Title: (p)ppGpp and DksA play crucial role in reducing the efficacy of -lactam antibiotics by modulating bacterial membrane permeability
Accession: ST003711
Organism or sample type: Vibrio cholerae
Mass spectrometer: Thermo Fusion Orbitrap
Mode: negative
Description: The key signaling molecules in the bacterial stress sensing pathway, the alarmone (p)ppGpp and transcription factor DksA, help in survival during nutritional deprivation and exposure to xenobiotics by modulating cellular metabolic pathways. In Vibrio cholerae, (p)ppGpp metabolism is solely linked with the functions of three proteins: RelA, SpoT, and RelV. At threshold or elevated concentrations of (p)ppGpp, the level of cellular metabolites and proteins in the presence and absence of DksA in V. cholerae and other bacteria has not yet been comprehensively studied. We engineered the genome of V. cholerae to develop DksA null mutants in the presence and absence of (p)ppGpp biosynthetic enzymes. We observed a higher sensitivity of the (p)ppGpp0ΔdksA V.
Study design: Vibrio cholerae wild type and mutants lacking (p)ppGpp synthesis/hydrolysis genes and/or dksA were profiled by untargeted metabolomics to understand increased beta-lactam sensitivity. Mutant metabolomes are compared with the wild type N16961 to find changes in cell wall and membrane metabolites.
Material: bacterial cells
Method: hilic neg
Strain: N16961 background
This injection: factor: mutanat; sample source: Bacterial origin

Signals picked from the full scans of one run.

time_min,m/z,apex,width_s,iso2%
3.80,321.904,6.4e3,12,-
3.80,136.863,5.2e3,25,-
3.83,333.884,3.0e4,18,-
3.83,139.023,3.0e4,195,-
3.83,171.139,2.7e4,197,-
3.83,296.100,2.2e4,41,-
3.83,337.878,1.2e4,18,-
3.83,556.299,1.1e4,25,-
3.83,261.949,1.1e4,19,-
3.83,244.982,9.6e3,110,-
3.83,115.921,9.1e3,48,-
3.83,225.972,9.1e3,18,-
3.83,180.016,7.0e3,27,-
3.86,255.822,4.9e4,51,-
3.86,171.030,3.3e4,9,-
3.86,335.881,3.2e4,18,-
3.86,188.016,1.9e4,16,-
3.86,319.907,1.8e4,18,-
3.86,317.910,1.8e4,19,-
3.86,162.842,1.4e4,23,-
3.86,336.159,1.3e4,14,-
3.86,162.940,1.2e4,35,-
3.86,279.233,1.2e4,142,-
3.86,234.158,9.2e3,172,-
3.86,346.928,8.6e3,80,-
3.86,343.199,8.5e3,9,-
3.86,182.930,7.9e3,19,-
3.86,301.936,7.2e3,12,-
3.86,408.947,7.1e3,27,-
3.86,342.726,7.0e3,30,-
3.86,219.845,6.4e3,44,-
3.86,166.835,6.0e3,20,-
3.86,261.893,6.0e3,28,-
3.86,371.840,5.8e3,12,-
3.86,303.933,5.5e3,12,-
3.89,257.819,5.1e4,41,-
3.89,223.975,2.9e4,19,-
3.89,297.907,2.6e4,18,-
3.89,234.004,2.0e4,18,-
3.89,299.905,2.0e4,16,-
